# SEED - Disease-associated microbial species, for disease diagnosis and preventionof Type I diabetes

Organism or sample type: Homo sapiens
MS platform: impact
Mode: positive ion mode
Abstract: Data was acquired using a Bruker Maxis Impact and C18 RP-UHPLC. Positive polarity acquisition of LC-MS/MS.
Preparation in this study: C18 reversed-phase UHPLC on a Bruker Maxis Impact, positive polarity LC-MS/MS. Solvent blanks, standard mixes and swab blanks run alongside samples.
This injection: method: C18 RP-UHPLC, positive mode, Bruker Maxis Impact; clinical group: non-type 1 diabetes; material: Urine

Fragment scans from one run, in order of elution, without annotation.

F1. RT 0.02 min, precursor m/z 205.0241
184.9686/12
181.0139/12
174.9837/18
166.9604/4
163.0016/23
156.9752/8
153.0172/5
144.9919/25
138.9636/4
135.0076/17
120.9804/4
116.9971/30
102.9701/18
98.9864/51
84.9602/100

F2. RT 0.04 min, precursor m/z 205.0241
184.9675/10
181.0125/15
174.9836/21
163.0021/18
156.9739/5
153.0173/7
144.9908/30
138.9628/4
135.0083/14
120.9800/8
116.9967/34
102.9704/19
101.9857/3
99.9867/3
98.9866/50
84.9603/100
81.9588/3

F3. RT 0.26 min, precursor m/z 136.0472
110.0591/38
96.0463/19
94.0646/100
93.0561/32
92.0492/63
78.0349/21

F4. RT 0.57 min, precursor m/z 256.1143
256.1157/7
254.1385/6
237.1193/6
197.0614/27
196.0584/6
192.1000/10
175.1183/7
169.0710/6
168.1100/7
158.0938/9
150.0921/8
149.1125/6
148.1093/43
144.0996/18
133.0852/9
130.0477/31
122.0302/6
121.0268/94
120.0769/5
114.0658/6
113.0217/5
111.0432/7
109.0274/8
95.0113/28
85.0278/100
84.0805/15
84.0441/10
81.0320/7

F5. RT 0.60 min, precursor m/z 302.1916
302.1911/35
243.0821/5
225.1088/8
197.0773/13
154.0841/5
145.0571/6
144.0996/23
143.1149/4
143.0670/6
141.0523/5
141.0158/10
137.0570/7
130.0478/15
129.0525/26
127.0730/4
127.0380/8
126.0546/7
125.0581/14
123.0756/8
123.0408/4
113.0571/13
109.0636/5
103.0378/7
95.0844/15
86.0312/7
85.0273/100
84.0446/6
81.0695/16

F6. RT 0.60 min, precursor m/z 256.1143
256.1146/12
254.1331/5
197.0630/16
192.0981/7
176.1054/7
175.1201/23
169.0696/9
168.1118/5
158.0941/6
150.0884/5
149.1116/10
148.1098/74
146.0938/7
144.0999/12
143.0694/5
133.0861/8
132.0786/5
130.0478/42
121.0261/100
120.0784/6
114.0644/8
113.0223/6
108.0428/6
95.0114/18
85.0278/71
84.0808/17
84.0437/14
81.0321/6

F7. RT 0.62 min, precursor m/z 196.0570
177.0997/6
169.0693/4
150.0895/5
122.0305/5
121.0751/3
121.0273/100
120.0424/38
114.0651/3
111.0418/12
109.0736/4
92.0483/15

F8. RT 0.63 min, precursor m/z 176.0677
176.0680/5
174.0888/100
173.0795/7
160.0719/4
148.1063/4
146.0938/9
146.0570/3
145.0816/11
144.0784/37
133.0769/3
133.0465/3
132.0793/9
132.0423/6
131.0690/12
130.0624/15
121.0819/3
120.0794/6
118.0640/4
117.0540/5
115.0523/5
114.0908/18
107.0705/24
106.0623/3
94.0638/5
93.0564/6
92.0497/6
82.0374/3
81.0330/60

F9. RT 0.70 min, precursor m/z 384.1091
384.1068/4
253.0713/14
252.0679/100
234.0578/10
207.1067/9
206.0647/9
197.0623/12
192.0480/11
188.0539/8
162.0746/15
156.0712/3
136.0591/14

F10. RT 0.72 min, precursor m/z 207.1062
207.1069/12
188.0674/14
178.0464/11
170.0564/18
160.0724/5
159.0881/18
155.0572/4
147.0890/10
147.0605/12
146.0572/90
145.0784/8
144.0768/46
143.0698/54
142.0619/30
133.0811/5
132.0781/36
132.0410/12
130.0623/23
119.0651/14
118.0626/100
117.0564/12
116.0523/5
115.0515/22
103.0527/4
91.0532/10

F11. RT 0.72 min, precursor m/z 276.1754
276.1755/14
274.1601/4
156.0743/5
145.0456/3
144.0987/9
136.0723/3
132.0626/39
120.0781/100
115.0709/3
113.0579/10
110.0696/20
103.0522/10
91.0528/9
86.0584/7
85.0273/47

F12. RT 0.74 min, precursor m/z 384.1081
384.1097/6
270.0694/3
253.0708/12
252.0672/100
234.0561/16
211.0542/6
208.1064/4
207.1062/19
206.1149/3
206.0629/5
205.0916/10
198.1154/3
197.0627/19
192.0473/13
189.0678/6
188.0662/35
181.0658/5
163.0807/5
162.0747/18
161.0599/3
146.0563/15
136.0619/12
132.0438/4
129.0511/3
121.0250/4
120.0410/5
114.0622/4
